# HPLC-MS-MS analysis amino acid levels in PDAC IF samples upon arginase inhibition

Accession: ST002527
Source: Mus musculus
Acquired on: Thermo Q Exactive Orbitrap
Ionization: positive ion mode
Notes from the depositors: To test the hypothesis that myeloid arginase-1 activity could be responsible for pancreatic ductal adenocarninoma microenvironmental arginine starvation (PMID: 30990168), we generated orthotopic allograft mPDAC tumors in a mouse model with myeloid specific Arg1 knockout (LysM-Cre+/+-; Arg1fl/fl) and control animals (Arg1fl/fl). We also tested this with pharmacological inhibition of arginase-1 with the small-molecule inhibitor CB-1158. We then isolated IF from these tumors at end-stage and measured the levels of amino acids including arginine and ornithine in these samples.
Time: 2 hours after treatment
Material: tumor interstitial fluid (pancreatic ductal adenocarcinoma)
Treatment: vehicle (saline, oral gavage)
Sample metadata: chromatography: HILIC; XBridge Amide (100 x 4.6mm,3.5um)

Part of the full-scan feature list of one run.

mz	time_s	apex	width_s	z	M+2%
81.9877	457	2.2e5	44	-	-
184.0451	457	1.9e5	31	-	-
276.0752	457	1.3e5	10	-	-
201.0260	457	1.3e5	33	-	-
270.0082	457	1.3e5	10	-	-
191.1500	457	1.2e5	6	-	-
273.9681	457	1.1e5	10	-	-
176.1651	457	1.1e5	10	-	-
182.0256	457	1.0e5	30	-	-
297.9903	457	9.9e4	20	-	-
98.9748	457	9.1e4	29	-	-
300.1199	457	8.8e4	7	-	-
311.0340	457	8.1e4	12	-	-
298.0121	457	8.1e4	10	-	-
300.9456	457	8.0e4	7	-	-
289.9418	457	7.7e4	9	-	-
308.0464	457	6.1e4	7	-	-
216.0539	459	3.2e5	10	-	-
146.0185	459	2.8e5	23	-	-
94.9295	459	2.0e5	17	-	-
191.1750	459	1.5e5	7	-	-
157.0389	459	1.2e5	10	-	-
166.1070	459	1.2e5	14	-	-
106.0456	459	1.1e5	77	-	-
67.0417	459	9.6e4	117	-	-
181.0944	459	9.1e4	10	-	-
176.2248	459	7.3e4	12	-	-
121.1002	459	5.2e4	17	-	-
199.0387	460	6.9e5	31	-	-
218.9429	460	4.8e5	16	-	-
118.0930	460	4.7e5	13	-	-
199.0009	460	3.6e5	34	1	43
196.9519	460	3.4e5	24	-	-
183.0612	460	3.4e5	32	-	-
222.0706	460	3.0e5	9	-	-
180.9780	460	2.9e5	24	-	-
294.9287	460	2.3e5	13	-	-
182.0576	460	2.1e5	10	-	-
260.0439	460	2.0e5	29	-	-
298.0567	460	1.8e5	9	-	-
244.1109	460	1.7e5	9	-	-
238.0446	460	1.7e5	9	-	-
140.0623	460	1.6e5	7	-	-
118.0984	460	1.6e5	13	-	-
314.0308	460	1.5e5	7	-	-
118.0520	460	1.5e5	12	-	-
122.9642	460	1.5e5	22	-	-
240.1088	460	1.3e5	9	-	-
234.9167	460	1.2e5	20	-	-
144.9272	460	1.1e5	16	-	-
206.0272	460	9.8e4	22	-	-
118.0654	460	8.9e4	19	-	-
284.9717	460	7.8e4	10	-	-
220.9410	460	7.5e4	16	-	-
245.1144	460	7.3e4	19	-	-
214.0004	460	6.9e4	7	-	-
247.2012	461	5.9e5	9	1	-
237.9785	461	5.6e5	24	-	-
74.0963	461	4.9e5	30	-	-
202.9689	461	4.9e5	17	-	-
321.2013	461	3.8e5	9	-	-
278.9552	461	3.5e5	17	-	-
204.1119	461	3.0e5	6	-	-
186.9950	461	2.7e5	17	-	-
199.9987	461	2.6e5	33	-	-
245.1492	461	2.3e5	22	-	-
262.9813	461	1.7e5	14	-	-
222.1829	461	1.6e5	9	-	-
207.9977	461	1.1e5	10	-	-
152.0704	461	1.1e5	20	-	-
160.9010	461	1.0e5	23	-	-
324.0813	461	9.1e4	6	-	-
106.9504	461	7.1e4	17	-	-
188.1279	461	7.0e4	13	-	-
239.9767	461	5.4e4	14	-	-
339.0169	461	4.5e4	17	-	-
104.0695	463	3.6e5	14	-	-
104.0933	463	2.2e5	20	-	-
104.1174	463	1.8e5	20	-	-
183.0052	463	1.4e5	10	-	-
204.0144	463	8.7e4	14	-	-
277.1042	463	4.8e4	13	-	-
307.2221	464	4.4e5	9	1	-
204.1147	464	3.7e5	7	1	-
236.0718	464	3.5e5	7	-	-
207.2062	464	3.1e5	10	-	-
242.0185	464	2.9e5	10	-	-
189.9873	464	2.2e5	10	-	-
104.0995	464	1.9e5	23	-	-
257.9923	464	1.9e5	6	-	-
268.0197	464	1.8e5	7	-	-
119.0488	464	1.7e5	13	-	-
205.9611	464	1.2e5	7	-	-
174.0135	464	1.2e5	7	-	-
280.0487	464	1.1e5	9	-	-
167.0313	464	8.9e4	9	-	-
65.0192	464	8.3e4	104	-	-
104.1855	464	7.1e4	22	-	-
252.0458	466	4.0e5	7	-	-
104.0967	466	2.7e5	11	-	-
104.1355	466	1.9e5	11	-	-
189.0865	466	1.4e5	10	-	-
104.1229	466	9.6e4	10	-	-
104.1338	466	6.3e4	13	-	-
80.9930	466	5.8e4	37	-	-
229.1542	467	5.3e5	10	-	-
205.1204	467	1.9e5	7	-	-
233.1344	467	1.6e5	7	-	-
224.0876	467	1.1e5	19	-	-
85.0274	467	1.1e5	7	-	-
223.1073	467	8.2e4	9	-	-
178.0238	469	7.8e5	10	-	-
162.0499	469	7.0e5	10	-	-
130.0672	469	6.9e5	10	-	-
123.0439	469	5.8e5	10	-	-
184.0377	469	4.5e5	9	-	-
176.0105	469	4.4e5	6	-	-
168.0638	469	3.2e5	10	-	-
193.9977	469	2.9e5	10	-	-
127.0758	469	2.6e5	11	-	-
147.0439	469	2.4e5	10	-	-
225.0716	469	2.3e5	48	-	-
61.0286	469	2.2e5	89	-	-
194.1123	469	2.0e5	9	-	-
144.0960	469	1.8e5	9	-	-
200.0117	469	1.7e5	11	-	-
173.0813	469	1.4e5	14	-	-
139.0175	469	1.3e5	7	-	-
244.2013	469	1.2e5	9	-	-
279.0621	469	1.0e5	7	-	-
227.0425	469	9.8e4	6	-	-
74.0236	469	9.0e4	9	-	-
190.1013	469	9.0e4	10	-	-
328.0312	469	8.2e4	9	-	-
433.3296	469	4.2e4	9	-	-
105.1040	470	7.5e5	24	-	-
248.1488	470	7.4e5	10	-	-
90.0912	470	6.0e5	73	-	-
148.1136	470	4.2e5	20	-	-
310.9737	470	2.9e5	9	-	-
196.1077	470	2.3e5	9	-	-
420.0146	470	2.2e5	7	-	-
294.9998	470	2.2e5	9	-	-
338.0860	470	2.0e5	9	-	-
211.0119	470	1.5e5	6	-	-
203.9315	470	1.5e5	7	-	-
183.0778	470	1.2e5	11	-	-
76.0878	470	1.2e5	11	-	-
272.1059	470	1.2e5	16	-	-
105.1065	470	9.5e4	11	-	-
96.0806	470	8.7e4	11	-	-
241.1029	470	5.3e4	6	-	-
104.1470	472	3.1e5	14	-	-
124.1048	472	3.0e5	10	-	-
198.0870	472	2.9e5	9	-	-
124.1039	472	2.1e5	11	-	-
168.0434	472	2.0e5	10	-	-
265.0162	472	1.8e5	14	-	-
123.1028	472	1.0e5	6	-	-
286.9979	472	9.3e4	6	-	-
368.1146	472	8.4e4	6	-	-
332.2205	472	8.4e4	13	-	-
261.9454	472	8.1e4	14	-	-
103.6133	472	8.0e4	13	-	-
471.3528	472	7.4e4	13	-	-
104.0762	472	7.3e4	14	-	-
322.0733	472	6.9e4	6	-	-
310.9651	472	5.5e4	9	-	-
493.1292	473	7.6e5	7	-	-
126.0147	473	5.4e5	13	-	-
126.0746	473	4.5e5	4	-	-
126.0294	473	4.2e5	11	-	-
306.0480	473	3.0e5	9	-	-
126.0367	473	3.0e5	11	-	-
119.0162	473	1.3e5	7	-	-
495.1244	473	1.1e5	7	-	-
113.0708	473	7.2e4	47	-	-
273.0180	474	7.7e5	14	-	-
330.0091	474	6.3e5	11	-	-
105.1130	474	3.8e5	24	-	-
270.0098	474	2.8e5	9	-	-
395.0233	474	2.1e5	6	-	-
149.0069	474	2.0e5	16	-	-
204.9950	474	1.7e5	13	-	-
295.1281	474	1.7e5	10	-	-
185.0586	474	1.4e5	14	-	-
230.0439	474	1.4e5	11	-	-
144.0451	474	1.1e5	10	-	-
184.0750	474	9.5e4	13	-	-
416.0029	476	2.8e5	10	-	-
164.9809	476	1.7e5	14	-	-
144.0480	476	1.6e5	9	-	-
125.3654	476	1.6e5	6	-	-
126.6832	476	1.5e5	9	-	-
252.0338	476	1.5e5	9	-	-
257.1161	476	1.3e5	9	-	-
447.3457	476	1.3e5	10	-	-
103.6145	476	1.1e5	17	-	-
264.0322	476	8.8e4	11	-	-
64.9689	476	4.8e4	7	-	-
